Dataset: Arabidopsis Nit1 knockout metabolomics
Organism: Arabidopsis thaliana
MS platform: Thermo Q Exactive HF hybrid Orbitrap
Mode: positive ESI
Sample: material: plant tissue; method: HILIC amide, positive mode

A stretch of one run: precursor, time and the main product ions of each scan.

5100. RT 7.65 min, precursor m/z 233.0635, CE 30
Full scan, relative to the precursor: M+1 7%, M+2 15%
86.097 16
212.870 18
233.064 999

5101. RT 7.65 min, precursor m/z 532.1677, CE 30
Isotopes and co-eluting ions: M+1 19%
130.977 61
234.041 316
321.116 999

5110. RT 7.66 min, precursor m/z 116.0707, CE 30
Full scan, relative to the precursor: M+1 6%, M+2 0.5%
70.065 999
116.071 250

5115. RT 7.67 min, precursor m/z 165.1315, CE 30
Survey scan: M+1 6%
85.028 23
103.039 147
105.110 34
165.132 999

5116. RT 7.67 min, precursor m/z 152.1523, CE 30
65.109 182
66.116 34
67.123 159
152.152 999

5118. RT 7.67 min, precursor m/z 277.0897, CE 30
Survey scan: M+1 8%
277.018 7
277.090 999
277.145 8
277.160 6

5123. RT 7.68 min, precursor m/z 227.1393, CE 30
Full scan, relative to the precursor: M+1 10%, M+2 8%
84.081 999
227.139 507

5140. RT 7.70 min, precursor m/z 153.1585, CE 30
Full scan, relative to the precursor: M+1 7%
66.116 210
68.130 148
153.159 999

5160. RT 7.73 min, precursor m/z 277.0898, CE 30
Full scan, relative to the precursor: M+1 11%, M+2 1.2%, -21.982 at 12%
277.090 999
277.146 15

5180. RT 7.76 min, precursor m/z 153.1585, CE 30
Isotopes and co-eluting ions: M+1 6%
66.116 197
68.130 139
153.158 999

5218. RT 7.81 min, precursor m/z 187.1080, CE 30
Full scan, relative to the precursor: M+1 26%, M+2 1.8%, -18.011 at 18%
70.065 999
113.000 60
187.108 305

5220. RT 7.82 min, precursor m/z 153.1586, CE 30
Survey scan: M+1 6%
66.116 201
68.130 141
153.159 999

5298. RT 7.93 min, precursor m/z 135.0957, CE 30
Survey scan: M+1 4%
93.074 999
135.096 745

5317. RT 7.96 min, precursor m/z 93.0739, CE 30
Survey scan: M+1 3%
52.872 42
58.882 43
90.782 42
93.074 999

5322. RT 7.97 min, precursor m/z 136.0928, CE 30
93.074 607
94.077 999

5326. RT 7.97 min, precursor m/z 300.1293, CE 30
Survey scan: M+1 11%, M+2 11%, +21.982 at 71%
90.055 999

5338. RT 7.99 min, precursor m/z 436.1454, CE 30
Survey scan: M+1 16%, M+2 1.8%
86.060 170
132.066 999

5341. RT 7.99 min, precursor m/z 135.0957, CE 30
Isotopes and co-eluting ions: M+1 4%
93.074 999
135.096 706

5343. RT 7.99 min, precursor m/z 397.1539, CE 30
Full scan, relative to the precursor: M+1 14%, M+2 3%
93.074 999

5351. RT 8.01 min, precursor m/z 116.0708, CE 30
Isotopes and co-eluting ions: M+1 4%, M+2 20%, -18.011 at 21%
70.065 999
116.071 266

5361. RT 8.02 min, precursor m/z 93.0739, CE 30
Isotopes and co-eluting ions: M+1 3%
56.476 136
81.139 136
89.329 132
93.074 999

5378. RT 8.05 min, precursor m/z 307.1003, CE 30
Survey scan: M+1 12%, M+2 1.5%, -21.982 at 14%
307.017 8
307.033 6
307.100 999
307.184 6

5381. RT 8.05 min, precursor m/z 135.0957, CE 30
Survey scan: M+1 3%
93.074 999
135.096 691

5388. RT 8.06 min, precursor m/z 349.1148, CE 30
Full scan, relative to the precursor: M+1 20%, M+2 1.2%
187.062 999
349.114 104

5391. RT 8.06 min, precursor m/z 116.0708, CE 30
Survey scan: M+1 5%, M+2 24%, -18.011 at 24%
70.065 999
116.071 260

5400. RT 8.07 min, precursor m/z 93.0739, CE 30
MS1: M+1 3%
52.855 153
56.201 135
58.670 138
65.963 154
93.074 999

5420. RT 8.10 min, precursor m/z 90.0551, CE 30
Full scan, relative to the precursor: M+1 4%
71.103 128
90.055 999

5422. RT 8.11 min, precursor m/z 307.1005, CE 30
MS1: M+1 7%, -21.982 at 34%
213.571 11
307.100 999

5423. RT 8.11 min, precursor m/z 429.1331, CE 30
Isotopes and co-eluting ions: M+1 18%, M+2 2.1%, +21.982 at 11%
146.060 999

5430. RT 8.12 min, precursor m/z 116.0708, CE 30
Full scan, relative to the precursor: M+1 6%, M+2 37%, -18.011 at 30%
70.065 999
116.071 280

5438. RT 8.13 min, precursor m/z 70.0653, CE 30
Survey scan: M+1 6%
68.050 18
70.065 999

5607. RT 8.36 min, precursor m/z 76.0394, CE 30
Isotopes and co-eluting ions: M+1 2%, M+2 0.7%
62.983 35
76.039 999

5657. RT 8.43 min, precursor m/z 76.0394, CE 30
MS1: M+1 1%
58.066 59
76.039 999

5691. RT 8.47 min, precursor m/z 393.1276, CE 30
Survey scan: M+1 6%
84.045 164
101.071 44
130.050 698
147.077 999

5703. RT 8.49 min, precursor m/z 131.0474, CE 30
84.045 287
85.048 999
86.032 54

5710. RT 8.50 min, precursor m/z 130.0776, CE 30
84.045 999
85.028 55

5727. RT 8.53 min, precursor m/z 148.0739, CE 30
84.045 277
85.048 799
131.054 999

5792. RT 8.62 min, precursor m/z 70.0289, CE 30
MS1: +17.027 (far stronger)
53.003 17
70.029 999

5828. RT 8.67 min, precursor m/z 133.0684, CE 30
74.024 999
87.055 651
88.040 202
116.034 188

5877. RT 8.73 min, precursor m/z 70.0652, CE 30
68.050 19
70.065 999

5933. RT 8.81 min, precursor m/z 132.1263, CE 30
60.056 459
61.053 105
61.059 94
72.081 542
73.084 999
98.080 56
115.106 368

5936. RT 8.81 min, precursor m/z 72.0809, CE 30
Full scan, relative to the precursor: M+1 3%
55.055 12
72.081 999

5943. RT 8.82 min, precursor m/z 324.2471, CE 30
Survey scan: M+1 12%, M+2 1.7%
60.056 61
72.081 72
114.103 56
131.129 999

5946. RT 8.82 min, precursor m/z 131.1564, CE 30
60.056 358
72.081 999
97.076 45
114.103 282

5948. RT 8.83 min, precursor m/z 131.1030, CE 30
60.056 390
72.081 999
97.076 55
114.103 300

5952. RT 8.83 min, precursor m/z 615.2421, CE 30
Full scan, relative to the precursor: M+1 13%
60.056 89
72.081 108
114.103 78
131.129 999

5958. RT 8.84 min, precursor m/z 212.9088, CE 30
53.990 999
55.722 918
60.114 876
62.516 906
181.184 924

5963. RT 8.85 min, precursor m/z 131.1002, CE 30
60.056 378
72.081 999
97.076 50
114.103 303

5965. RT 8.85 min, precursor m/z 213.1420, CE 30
58.061 213
58.888 174
127.915 225
141.001 999

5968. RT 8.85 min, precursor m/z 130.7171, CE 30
60.056 388
72.081 999
97.076 69
114.103 301

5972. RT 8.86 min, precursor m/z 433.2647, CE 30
60.056 43
72.081 50
114.103 42
131.129 999

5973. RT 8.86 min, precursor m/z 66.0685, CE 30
53.039 45
55.030 59
55.055 999
56.050 51
60.056 360

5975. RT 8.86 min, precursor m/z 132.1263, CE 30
60.056 429
61.053 95
61.059 104
72.081 519
73.084 999
98.080 69
115.106 347

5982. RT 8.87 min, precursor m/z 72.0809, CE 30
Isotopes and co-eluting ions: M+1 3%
55.055 12
72.081 999

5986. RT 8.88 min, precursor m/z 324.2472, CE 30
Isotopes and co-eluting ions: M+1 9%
60.056 78
72.081 86
114.103 68
131.129 999

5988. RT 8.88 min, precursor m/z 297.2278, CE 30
60.056 66
72.081 80
114.103 55
131.129 999

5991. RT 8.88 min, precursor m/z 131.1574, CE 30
60.056 363
72.081 999
97.076 48
114.103 272

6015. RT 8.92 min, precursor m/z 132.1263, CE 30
60.056 409
61.053 100
61.059 124
72.081 553
73.084 999
115.107 333

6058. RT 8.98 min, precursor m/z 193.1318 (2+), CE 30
58.065 45
59.073 55
60.081 56
70.065 164
112.087 70
112.579 43
124.076 42
135.582 26
149.598 152
152.071 15
171.137 19
175.119 42
176.071 14
193.132 999
228.171 30
229.130 23
229.155 157
270.157 32

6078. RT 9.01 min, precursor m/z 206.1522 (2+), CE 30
51.536 9
51.539 7
58.066 15
60.081 11
84.081 54
86.096 20
128.107 10
130.050 18
131.054 33
138.091 7
143.155 9
146.982 127
183.150 8
184.157 30
188.001 13
197.147 6
206.152 999
241.155 55
